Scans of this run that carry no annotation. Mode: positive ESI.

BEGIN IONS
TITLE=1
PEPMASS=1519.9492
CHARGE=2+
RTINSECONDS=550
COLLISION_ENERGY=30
71.2443 6
81.0698 11
95.0852 12
198.9740 25
260.9302 10
278.9406 78
296.9505 30
304.2201 24
461.2014 10
597.1967 8
599.5076 9
601.5178 21
621.1858 7
747.4466 6
765.4369 6
879.4371 7
895.4371 8
897.4622 12
899.4107 6
901.4311 29
919.4449 11
1519.9585 100
END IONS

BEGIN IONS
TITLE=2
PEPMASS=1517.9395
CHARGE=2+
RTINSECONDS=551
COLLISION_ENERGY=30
168.6546 2
198.9753 3
260.9315 4
278.9421 12
300.9251 8
304.1880 3
304.2279 5
461.2048 21
463.2247 4
597.1962 33
599.2123 16
619.1750 17
621.1943 8
797.4756 3
799.4933 3
899.4161 40
901.4343 42
901.6235 3
1215.7307 3
1237.7054 5
1517.9418 100
2944.9102 3
END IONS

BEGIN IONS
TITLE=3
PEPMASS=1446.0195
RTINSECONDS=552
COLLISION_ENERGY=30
81.0697 38
95.0855 62
195.7831 26
270.0869 28
274.9691 100
304.2251 61
311.8537 30
573.4889 34
602.5268 39
610.8851 31
664.6445 28
END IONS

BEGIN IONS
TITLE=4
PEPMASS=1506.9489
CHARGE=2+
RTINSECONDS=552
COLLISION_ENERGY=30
81.0698 12
95.0858 14
198.9739 40
260.9306 12
278.9409 100
296.9524 21
304.2054 43
461.2047 19
597.1943 40
599.5089 13
601.5171 16
619.1741 19
895.4491 16
897.4545 39
899.4116 21
900.4277 13
901.4333 22
1495.9364 13
1496.9401 58
1517.9121 39
1518.9274 50
1519.9514 13
END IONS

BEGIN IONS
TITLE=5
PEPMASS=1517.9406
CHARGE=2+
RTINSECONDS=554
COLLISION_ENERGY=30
278.9409 18
300.9229 6
304.1945 11
461.2049 17
463.2198 4
471.1767 3
597.1955 45
599.2120 17
619.1766 24
621.1920 6
709.9966 4
797.4604 3
899.4157 78
901.4332 71
917.4109 4
1215.7096 15
1237.6925 12
1517.9357 100
2972.0183 3
END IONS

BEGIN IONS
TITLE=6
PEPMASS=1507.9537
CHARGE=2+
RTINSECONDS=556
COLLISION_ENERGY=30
95.0855 24
198.9735 23
278.9408 100
304.1945 69
461.2012 39
534.3578 23
597.1951 88
599.5038 26
619.1833 24
813.4628 27
899.4025 32
900.4073 30
901.4315 76
903.4386 25
998.0825 21
1041.6562 22
1495.9178 33
1496.9415 84
1517.9338 35
1518.9237 98
1519.9124 37
2195.0396 24
END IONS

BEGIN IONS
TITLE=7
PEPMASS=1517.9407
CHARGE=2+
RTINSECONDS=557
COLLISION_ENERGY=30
198.9735 4
260.9298 10
278.9397 21
300.9223 12
304.2214 11
340.9532 3
456.8662 3
461.2015 20
463.2175 12
597.1945 49
599.2091 23
619.1796 20
621.1891 16
710.8686 4
797.4698 3
799.4850 3
899.4175 60
901.4339 55
1215.7112 5
1237.6841 13
1517.9426 100
2664.4697 3
END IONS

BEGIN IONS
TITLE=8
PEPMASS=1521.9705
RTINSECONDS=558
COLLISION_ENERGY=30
79.0548 6
81.0699 21
93.0702 8
95.0855 23
142.9483 11
198.9745 56
231.0339 6
260.9338 7
278.9404 100
296.9507 32
304.2145 25
389.1077 6
461.2027 19
599.5015 20
601.5216 11
627.5323 22
877.4322 8
895.4444 44
897.4555 13
905.4552 18
923.4774 45
1521.9764 99
END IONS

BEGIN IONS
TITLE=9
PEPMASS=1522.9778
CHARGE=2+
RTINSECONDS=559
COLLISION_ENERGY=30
81.0698 9
95.0857 9
109.1014 5
198.9747 38
278.9403 80
296.9511 44
304.1998 17
461.2024 8
599.5090 8
600.4998 5
601.5197 9
627.5332 7
628.5364 5
896.4412 7
897.4451 7
905.4560 5
906.4707 6
922.4656 8
923.4699 6
924.4824 8
1256.1621 7
1522.9761 100
END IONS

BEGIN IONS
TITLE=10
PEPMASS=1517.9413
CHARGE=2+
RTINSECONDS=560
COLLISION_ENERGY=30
73.4941 5
89.1977 5
121.6420 5
198.9743 7
209.1304 5
210.8139 5
278.9394 29
304.2117 20
332.2919 5
461.1996 26
578.6580 5
597.1950 58
599.2095 28
601.5173 6
619.1773 31
621.2022 8
797.4648 5
899.4214 61
901.4362 67
1237.7040 10
1517.9423 100
1969.1088 5
END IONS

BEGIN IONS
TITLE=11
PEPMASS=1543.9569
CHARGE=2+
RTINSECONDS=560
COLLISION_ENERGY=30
94.9806 4
260.9299 5
278.9409 24
300.9230 8
304.1903 8
304.2299 9
340.9530 7
461.2004 20
597.1954 40
599.2075 9
619.1735 23
623.2092 8
625.2250 7
645.1883 5
647.2140 6
899.4130 48
901.4371 29
925.4303 24
927.4474 44
1241.7058 6
1432.2312 5
1543.9608 100
END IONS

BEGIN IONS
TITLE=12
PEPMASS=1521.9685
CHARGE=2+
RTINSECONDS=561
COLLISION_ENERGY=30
79.0541 6
81.0699 22
93.0697 6
95.0855 19
198.9737 32
278.9406 98
296.9520 35
304.2003 18
461.2049 15
599.5037 8
601.5196 17
625.5151 8
627.5320 19
877.4286 9
879.4395 6
895.4359 20
897.4559 21
903.4330 8
905.4709 9
921.4523 17
923.4681 9
1521.9736 100
END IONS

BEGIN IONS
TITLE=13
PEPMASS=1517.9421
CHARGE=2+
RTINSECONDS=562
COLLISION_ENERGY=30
97.7825 4
198.9753 6
260.9310 6
278.9408 8
291.8071 4
300.9220 8
304.2119 23
310.0781 4
351.0294 4
371.7108 4
391.8636 5
461.2022 15
562.7629 5
597.1949 39
599.2087 22
619.1767 24
710.8577 5
899.4219 48
901.4293 45
1215.7208 7
1237.6903 6
1517.9453 100
END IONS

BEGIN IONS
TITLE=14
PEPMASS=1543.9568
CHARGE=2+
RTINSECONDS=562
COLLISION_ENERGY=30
89.8744 5
98.0413 4
198.9737 6
278.9405 8
304.2006 17
380.7546 5
413.6314 6
461.2037 5
487.2213 4
534.0612 5
597.1962 32
599.2083 8
619.1799 18
621.1946 4
625.2278 8
710.7525 6
899.4141 26
901.4256 27
925.4301 25
927.4516 31
1263.6815 5
1543.9565 100
END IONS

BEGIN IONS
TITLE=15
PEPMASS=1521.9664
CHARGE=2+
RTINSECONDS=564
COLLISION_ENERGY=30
81.0698 12
83.0859 8
95.0854 12
109.1006 9
198.9745 37
278.9403 97
296.9511 41
304.2112 41
376.4916 9
484.9859 8
599.5041 13
625.5170 34
642.9454 9
710.8321 10
879.4542 10
895.4462 30
903.4430 11
921.4580 12
923.4756 28
1382.1879 9
1521.9694 100
1980.4169 8
END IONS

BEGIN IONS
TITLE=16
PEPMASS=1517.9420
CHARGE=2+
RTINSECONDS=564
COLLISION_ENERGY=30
109.1038 7
157.9930 7
198.9754 6
278.9420 24
300.9242 9
304.1873 14
304.2289 21
319.3878 7
340.9528 7
461.2056 11
463.2196 11
547.0273 7
597.1917 46
599.2145 21
619.1778 30
621.1945 14
679.0204 6
712.3130 8
899.4127 62
901.4326 61
1121.5898 8
1517.9369 100
END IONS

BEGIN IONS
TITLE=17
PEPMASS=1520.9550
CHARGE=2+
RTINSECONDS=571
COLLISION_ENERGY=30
198.9738 9
260.9303 4
278.9398 20
300.9225 9
304.1934 7
304.2345 4
461.2023 10
463.2199 11
547.9724 3
597.1938 11
599.2104 35
599.5037 3
600.2158 9
601.5220 4
619.1808 4
621.1898 14
625.5173 3
653.5526 4
711.5341 3
901.4309 48
902.4376 36
1520.9548 100
END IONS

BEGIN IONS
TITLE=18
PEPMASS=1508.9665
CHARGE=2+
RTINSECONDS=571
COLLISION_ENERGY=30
198.9749 22
278.9399 100
296.9503 20
304.2268 38
347.4091 10
461.1964 12
463.2212 12
597.1956 16
599.2068 46
601.5189 52
602.5187 14
621.1884 13
879.4429 20
897.4547 42
901.4365 89
902.4381 16
1148.8302 11
1497.9684 46
1498.9825 14
1519.9391 56
1520.9407 22
1829.6737 12
END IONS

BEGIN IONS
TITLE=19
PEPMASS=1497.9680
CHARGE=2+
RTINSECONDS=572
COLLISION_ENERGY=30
81.0699 22
83.0855 8
95.0857 20
97.1012 8
109.1012 10
198.9742 37
260.9305 7
278.9407 88
296.9509 38
304.2115 12
461.2033 7
463.2215 9
599.2144 7
599.5012 6
601.5188 63
602.5253 11
627.5353 11
628.5407 7
743.4612 11
879.4536 33
897.4628 64
1497.9692 100
END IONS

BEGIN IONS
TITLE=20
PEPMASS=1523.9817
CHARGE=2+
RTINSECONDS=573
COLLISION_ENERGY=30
81.0701 13
87.3620 8
95.0857 21
95.8363 8
109.1008 8
125.8016 8
198.9742 33
258.2205 9
278.9419 78
296.9509 13
304.2109 42
343.5945 10
438.0999 10
489.2329 10
599.2056 11
601.5264 13
602.5261 10
710.8578 13
897.4547 39
902.4554 11
923.4666 19
1523.9844 100
END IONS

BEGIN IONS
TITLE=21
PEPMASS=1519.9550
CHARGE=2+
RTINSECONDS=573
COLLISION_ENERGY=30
198.9746 4
260.9315 5
278.9404 14
300.9212 4
304.2221 12
461.2022 4
463.2196 11
597.1949 18
599.2142 30
619.1769 15
621.1912 19
799.4846 4
899.4288 5
901.4341 73
902.4516 3
903.4409 3
1239.7155 4
1519.9561 100
2831.0007 3
END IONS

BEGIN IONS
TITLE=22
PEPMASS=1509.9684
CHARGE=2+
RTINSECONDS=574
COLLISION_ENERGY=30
95.0855 20
114.6180 23
160.9884 22
196.0854 22
198.9742 28
223.7698 25
278.9397 100
296.9523 24
304.1913 41
304.2281 63
597.1971 36
601.5134 37
602.5229 26
799.4995 27
879.4440 35
897.4556 22
901.4276 91
902.4291 36
1497.9684 45
1498.9596 80
1519.9537 34
1520.9452 72
END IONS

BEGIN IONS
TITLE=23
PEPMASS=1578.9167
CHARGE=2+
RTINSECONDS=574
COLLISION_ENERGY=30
263.8631 15
304.1927 41
345.1577 17
467.4773 19
492.9991 16
599.2051 30
621.1964 20
710.8802 19
787.4378 20
901.4284 76
902.4319 38
1179.7888 19
1490.0201 19
1520.9264 100
1566.4127 18
1578.8942 100
1792.9293 19
END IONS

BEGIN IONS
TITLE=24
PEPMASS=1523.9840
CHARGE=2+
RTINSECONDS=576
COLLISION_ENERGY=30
81.0699 11
93.0694 6
95.0854 19
198.9747 22
278.9408 94
296.9506 38
304.2099 25
379.9414 6
461.2009 6
601.5165 27
627.5319 22
710.7642 5
873.3941 6
879.4444 10
895.4440 8
897.4589 29
905.4505 7
923.4728 23
925.4931 7
1523.9856 100
1838.6062 5
2090.8472 6
END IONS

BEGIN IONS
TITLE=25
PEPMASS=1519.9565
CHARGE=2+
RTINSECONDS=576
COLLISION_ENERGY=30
168.8778 3
198.9749 5
260.9308 5
278.9408 17
300.9227 4
304.1931 8
304.2332 4
461.2037 11
463.2178 10
591.4604 3
597.1996 19
599.2148 42
619.1757 11
621.1970 17
799.4836 3
899.4163 9
901.4335 74
903.4427 10
1217.7345 3
1239.6890 4
1519.9567 100
1654.0498 3
END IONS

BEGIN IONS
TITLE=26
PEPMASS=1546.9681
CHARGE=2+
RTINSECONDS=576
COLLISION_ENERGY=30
89.2684 7
100.9426 7
123.3582 9
198.9734 9
260.9317 10
278.9396 12
300.9211 7
304.2193 31
365.7257 8
597.1886 12
599.2133 12
619.1713 10
625.2304 9
901.4311 29
902.4321 28
927.4384 36
928.4575 29
1033.4875 9
1546.9801 100
END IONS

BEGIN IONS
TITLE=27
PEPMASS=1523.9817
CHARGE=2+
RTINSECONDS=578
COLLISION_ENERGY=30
81.0700 9
95.0856 13
124.9385 6
198.9744 38
278.9407 94
296.9517 36
304.2137 30
461.2025 9
463.2174 9
514.6422 6
598.1971 6
599.5042 8
601.5186 33
627.5381 44
628.5370 11
629.5486 9
769.4697 6
879.4478 13
897.4556 27
905.4648 7
923.4741 26
1523.9781 100
END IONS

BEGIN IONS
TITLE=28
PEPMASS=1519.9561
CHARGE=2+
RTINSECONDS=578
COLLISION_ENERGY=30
260.9308 5
278.9398 16
300.9201 6
304.2117 24
444.0868 4
461.2080 6
463.2193 19
597.1928 28
599.2111 31
619.1788 8
621.1912 23
637.4159 5
899.4195 8
901.4360 92
903.4416 8
1519.9565 100
END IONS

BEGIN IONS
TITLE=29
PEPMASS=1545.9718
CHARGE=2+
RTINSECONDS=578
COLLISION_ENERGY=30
101.7792 6
133.9382 6
150.9795 6
153.0574 7
198.9745 7
209.8051 6
254.0916 5
260.9294 6
278.9418 7
300.9208 7
304.2240 16
597.1945 29
599.2093 22
625.2191 8
710.7841 8
899.4104 12
901.4398 43
927.4571 41
929.4516 11
1545.9640 100
2319.9443 8
END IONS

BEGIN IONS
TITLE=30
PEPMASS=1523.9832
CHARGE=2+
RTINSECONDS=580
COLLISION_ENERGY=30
79.0544 7
81.0698 22
95.0855 25
109.1009 7
123.1162 6
135.1171 9
198.9743 47
278.9411 100
296.9518 41
304.2166 29
461.2025 8
601.5193 12
627.5317 35
629.5453 9
710.7241 7
879.4560 8
897.4532 23
905.4592 9
923.4708 23
1439.6605 7
1451.1504 6
1523.9856 99
END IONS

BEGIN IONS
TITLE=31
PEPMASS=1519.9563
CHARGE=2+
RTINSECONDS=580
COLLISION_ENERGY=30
95.2511 7
109.6781 6
177.3993 6
177.8447 8
225.6390 6
278.9415 12
300.9229 7
304.2239 28
342.9706 7
461.2073 11
597.1968 24
599.2101 25
619.1746 12
621.1909 11
710.8730 8
750.6379 8
780.4692 7
901.4337 57
903.4559 7
1059.9974 7
1519.9453 100
1830.3949 9
END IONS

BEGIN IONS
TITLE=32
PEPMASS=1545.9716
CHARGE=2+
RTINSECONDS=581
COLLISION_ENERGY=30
77.9242 7
132.6184 6
141.2704 6
162.0631 7
229.5062 7
260.9307 8
264.1336 8
278.9387 9
304.2233 21
447.1243 7
479.1930 7
597.1922 14
621.1996 9
901.4228 41
927.4365 33
929.4598 13
1533.7780 7
1545.9740 100
END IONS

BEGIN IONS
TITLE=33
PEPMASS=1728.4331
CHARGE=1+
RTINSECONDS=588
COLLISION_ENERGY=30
90.3715 7
92.7003 8
141.1574 8
175.0782 8
184.4799 8
304.1940 39
331.7859 10
406.0844 7
526.6980 8
713.8508 12
849.6790 15
850.6915 9
875.7070 100
876.7054 78
901.7223 33
902.7257 15
916.9448 8
1152.9027 8
1283.5707 9
END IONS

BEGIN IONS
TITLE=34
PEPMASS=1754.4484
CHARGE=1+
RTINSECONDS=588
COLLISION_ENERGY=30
81.0703 14
90.5979 10
304.2249 29
638.6119 13
710.7859 21
875.7137 96
876.7057 73
901.7286 100
902.7316 98
927.7274 23
END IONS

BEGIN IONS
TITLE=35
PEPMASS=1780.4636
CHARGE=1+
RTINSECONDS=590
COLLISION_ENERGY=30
81.0698 9
81.6943 6
264.6000 6
304.2133 31
685.2554 6
712.1804 7
875.6974 31
876.6968 25
901.7280 100
902.7277 100
927.7306 48
928.7455 49
1486.9545 8
END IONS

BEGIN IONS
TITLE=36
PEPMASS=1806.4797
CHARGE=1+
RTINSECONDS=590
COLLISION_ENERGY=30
74.9152 7
88.2141 9
95.0856 9
124.0441 7
135.0504 6
135.0656 5
161.9262 7
164.8746 6
292.6644 7
304.2288 12
493.7601 7
791.4242 7
901.7244 86
902.7260 96
927.7396 100
928.7473 96
953.7495 9
954.7576 15
981.9893 7
1210.3134 7
END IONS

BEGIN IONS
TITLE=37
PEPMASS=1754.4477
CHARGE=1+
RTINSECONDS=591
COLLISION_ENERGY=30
81.0699 8
81.7445 6
85.5205 6
135.0048 7
173.2408 8
197.3743 7
290.8395 7
304.2186 40
345.4760 7
470.8549 7
524.9246 6
676.9957 7
713.7288 14
875.7073 79
876.7053 66
901.7263 100
902.7271 95
END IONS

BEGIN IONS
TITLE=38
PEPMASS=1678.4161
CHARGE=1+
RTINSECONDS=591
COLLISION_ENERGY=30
102.1742 7
113.1284 8
123.1271 9
150.1875 7
150.2017 7
154.9198 8
304.2116 45
381.3991 8
875.7078 17
876.7109 16
901.7239 100
902.7311 100
1145.7172 10
1396.3480 9
1572.1621 10
END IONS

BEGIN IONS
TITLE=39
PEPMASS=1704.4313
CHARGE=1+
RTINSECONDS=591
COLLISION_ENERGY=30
81.0694 9
88.5650 11
91.5235 9
112.9002 10
125.6194 9
159.5984 9
208.1082 10
261.9415 11
273.8401 9
297.1772 12
304.2126 70
370.6985 11
394.3513 11
551.6696 10
713.9656 15
826.7003 13
901.7271 90
902.7250 93
927.7462 93
928.7406 100
END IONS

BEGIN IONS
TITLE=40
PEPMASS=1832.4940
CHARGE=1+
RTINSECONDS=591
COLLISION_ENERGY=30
93.0701 7
111.7532 8
126.7047 7
135.6355 8
143.6165 8
150.5815 8
304.1899 9
304.2238 23
385.6510 9
710.8162 9
901.7087 12
902.7275 16
927.7441 94
928.7444 100
953.7449 35
954.7562 41
END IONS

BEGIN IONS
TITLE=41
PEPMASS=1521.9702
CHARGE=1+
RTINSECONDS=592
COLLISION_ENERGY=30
124.7743 7
198.9738 9
232.8647 9
256.1565 7
260.9325 11
278.9411 18
300.9227 11
304.2041 38
463.2215 40
597.1990 10
599.2144 70
621.1921 34
710.7068 10
901.4269 49
903.4485 63
920.7725 8
1521.9685 100
END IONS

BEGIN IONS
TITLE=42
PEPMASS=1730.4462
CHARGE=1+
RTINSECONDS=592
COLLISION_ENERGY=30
72.3028 11
83.1791 8
105.2381 8
155.8011 9
186.0119 10
304.1907 36
304.2303 19
313.2910 9
669.1000 10
710.7491 15
826.6890 11
927.7360 100
928.7443 94
953.7538 13
954.7463 15
1568.2634 12
END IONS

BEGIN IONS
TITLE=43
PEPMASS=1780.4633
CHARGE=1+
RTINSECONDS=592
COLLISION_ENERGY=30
81.0700 5
304.2240 8
489.0175 4
621.4836 5
712.2231 5
875.7106 20
876.7074 22
901.7254 100
902.7311 89
927.7417 37
928.7419 37
1404.1674 5
END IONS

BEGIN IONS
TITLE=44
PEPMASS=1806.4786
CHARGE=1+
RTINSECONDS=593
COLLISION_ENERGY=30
95.0859 8
104.8580 4
119.0857 4
211.3110 4
304.1843 5
304.2201 20
374.2484 4
901.7263 74
902.7234 67
927.7358 89
928.7426 100
954.7829 5
END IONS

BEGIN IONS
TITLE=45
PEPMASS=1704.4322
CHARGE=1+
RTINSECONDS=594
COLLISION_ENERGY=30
91.7742 6
93.2121 7
98.4436 6
128.4783 6
140.0046 7
304.1855 12
304.2283 31
500.9460 6
713.9097 9
741.0830 7
825.6857 11
826.6939 23
875.6990 7
901.7266 82
902.7293 100
927.7349 26
928.7380 39
1017.5577 6
END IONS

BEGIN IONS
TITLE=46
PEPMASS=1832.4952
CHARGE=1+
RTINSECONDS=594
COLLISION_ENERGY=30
111.5536 4
218.9442 5
237.9120 4
304.1972 20
623.5010 5
645.4827 6
710.8063 5
901.7180 8
902.7235 9
927.7416 100
928.7458 95
953.7498 21
954.7515 17
1042.6188 4
1391.4390 4
1433.4565 4
END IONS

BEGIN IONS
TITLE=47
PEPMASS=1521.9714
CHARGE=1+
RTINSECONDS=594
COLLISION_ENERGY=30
75.0896 8
114.1534 8
125.6292 8
152.5575 8
191.0256 9
260.9278 13
278.9421 37
304.2262 42
356.2266 9
437.7899 10
463.2178 38
599.2097 56
621.1959 47
713.7559 12
713.8819 11
856.5631 9
901.4307 52
903.4500 63
1521.9722 100
END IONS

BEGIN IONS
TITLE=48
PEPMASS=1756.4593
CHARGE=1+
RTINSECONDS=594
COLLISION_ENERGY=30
95.0857 7
102.9372 5
260.8388 5
304.2121 23
352.2472 5
710.7505 6
851.7207 38
901.7261 9
902.7219 7
927.7430 100
953.7547 48
1593.1129 6
END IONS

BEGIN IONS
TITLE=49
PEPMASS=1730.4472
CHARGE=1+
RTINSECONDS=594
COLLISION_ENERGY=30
79.1283 5
95.0852 7
134.4855 5
304.2038 28
392.6910 5
825.6884 9
826.6937 19
851.7067 26
852.7115 20
901.7240 39
902.7347 39
927.7391 100
928.7440 90
986.0878 6
END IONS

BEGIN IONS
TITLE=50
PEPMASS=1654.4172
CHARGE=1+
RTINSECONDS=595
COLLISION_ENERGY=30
74.0096 12
80.5134 12
82.7933 12
101.0441 15
110.2998 14
116.7316 14
163.0690 17
230.9541 18
263.6666 17
304.2334 26
312.8743 17
710.7428 19
825.6921 28
826.6942 65
851.7054 72
852.7204 100
1177.3656 17
1217.6204 19
1470.9568 17
END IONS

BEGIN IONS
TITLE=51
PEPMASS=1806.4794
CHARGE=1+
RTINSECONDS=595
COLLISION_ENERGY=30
75.9206 16
199.8026 17
229.3260 22
233.6799 19
304.1981 75
390.9136 20
453.5810 22
713.3680 29
721.5027 17
901.7230 59
902.7215 95
927.7420 100
928.7345 84
953.7339 19
END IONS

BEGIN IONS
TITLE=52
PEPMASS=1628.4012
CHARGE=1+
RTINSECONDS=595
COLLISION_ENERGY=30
100.5162 27
261.1772 27
304.1878 60
304.2277 100
337.5090 27
447.3596 28
662.7919 39
713.7335 51
825.6988 42
826.6956 51
895.7592 29
1123.8840 32
1563.1421 28
END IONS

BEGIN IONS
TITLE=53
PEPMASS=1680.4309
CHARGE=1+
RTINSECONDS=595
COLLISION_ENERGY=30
84.3497 12
108.9406 10
143.3874 11
304.2143 61
710.7585 18
813.9643 12
851.7059 83
852.7090 100
877.7332 16
1137.1917 14
END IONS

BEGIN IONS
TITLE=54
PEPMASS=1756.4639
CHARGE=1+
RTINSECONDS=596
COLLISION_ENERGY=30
141.4154 5
182.9503 4
225.4678 5
259.7330 4
304.2135 31
851.7130 32
852.7042 28
865.1560 5
877.7208 7
901.7208 9
927.7386 80
928.7430 100
953.7444 10
954.7534 25
967.9605 5
1322.4860 6
1324.0310 5
END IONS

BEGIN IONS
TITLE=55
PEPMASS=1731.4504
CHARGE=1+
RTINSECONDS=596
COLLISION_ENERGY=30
73.0797 11
95.0857 12
131.3480 10
136.9944 10
262.4792 11
298.0279 10
304.1866 24
304.2271 25
328.3875 10
334.0235 12
575.6328 12
645.4982 14
711.6801 18
825.6893 21
826.7131 15
851.7012 43
852.7121 48
901.7274 100
902.7338 94
927.7448 79
928.7460 99
1013.1535 14
END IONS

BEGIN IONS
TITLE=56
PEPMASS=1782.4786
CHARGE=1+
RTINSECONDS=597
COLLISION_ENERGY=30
72.8163 11
107.6038 11
131.2824 11
137.1752 10
141.7462 10
144.0037 11
263.6702 10
304.2286 51
713.7589 19
810.7849 12
851.7067 15
852.7072 20
877.7207 19
927.7337 50
928.7373 57
953.7559 100
954.7586 89
980.7755 13
1130.6791 12
END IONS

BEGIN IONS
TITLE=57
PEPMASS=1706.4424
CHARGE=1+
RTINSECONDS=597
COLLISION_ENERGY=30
72.2945 6
73.4052 6
78.6659 5
88.7164 5
90.1293 5
100.7900 5
121.5419 6
130.8787 5
172.0673 5
304.2264 20
737.1509 5
851.7037 55
877.7245 100
888.4116 6
902.7208 9
1229.8865 6
END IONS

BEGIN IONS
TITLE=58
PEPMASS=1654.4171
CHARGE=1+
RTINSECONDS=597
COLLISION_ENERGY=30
74.2255 12
90.0781 14
124.8101 12
262.4147 11
263.6327 11
304.1898 26
494.8604 13
710.7559 15
825.6917 50
826.6953 24
844.6206 12
851.7057 67
852.7117 100
1025.4933 18
END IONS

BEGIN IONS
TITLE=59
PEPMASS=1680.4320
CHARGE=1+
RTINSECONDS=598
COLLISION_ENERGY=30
71.8356 4
81.0695 7
139.3285 5
167.0301 5
179.8342 4
195.3544 4
196.2097 5
235.9266 6
304.2099 24
825.6907 10
826.6936 9
851.7084 88
852.7132 100
877.7182 29
878.7257 39
887.1255 5
947.3652 5
1490.5012 5
END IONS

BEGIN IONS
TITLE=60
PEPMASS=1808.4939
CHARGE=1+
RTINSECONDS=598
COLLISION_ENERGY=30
132.6568 10
150.3250 9
155.5428 9
173.1313 10
304.1947 27
366.3879 8
500.7292 10
532.2574 12
710.7750 11
820.5627 8
877.7192 33
878.7161 15
928.7397 28
953.7684 76
954.7651 100
979.5400 9
979.7642 32
980.7614 20
1185.9122 8
1333.1011 9
1634.4275 10
1688.5591 10
END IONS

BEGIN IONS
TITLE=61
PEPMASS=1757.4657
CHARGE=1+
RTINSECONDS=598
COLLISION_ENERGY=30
71.9454 6
73.6221 7
86.1199 7
288.0859 8
304.1933 20
653.8802 7
851.7027 13
852.7073 12
877.7179 13
878.7173 17
901.7182 37
902.7220 38
927.7466 93
928.7471 100
953.7366 24
954.7625 13
1097.2949 9
1195.0480 8
1610.1805 8
END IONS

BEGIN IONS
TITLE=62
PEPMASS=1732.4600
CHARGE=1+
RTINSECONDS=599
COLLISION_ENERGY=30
304.2070 10
851.7029 16
877.7249 100
902.7244 8
903.7385 34
END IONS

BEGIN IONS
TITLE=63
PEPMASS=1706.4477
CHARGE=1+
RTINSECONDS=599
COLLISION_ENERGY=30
81.0700 7
95.0853 6
304.2294 18
346.4211 5
368.4328 4
530.9441 4
573.4907 5
597.4860 6
713.8470 7
851.7100 69
852.7144 59
877.7239 100
878.7296 98
903.7435 6
904.7427 7
1118.6549 6
END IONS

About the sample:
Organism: Homo sapiens
Instrument: Thermo Q Exactive HF hybrid Orbitrap
Genotype: HADHA mutant
Treatment: fatty acid supplementation
Mass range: highmz
Method: reversed phase C18, positive mode
Time: 12 days
Material: iPSC-derived cardiomyocytes
Project: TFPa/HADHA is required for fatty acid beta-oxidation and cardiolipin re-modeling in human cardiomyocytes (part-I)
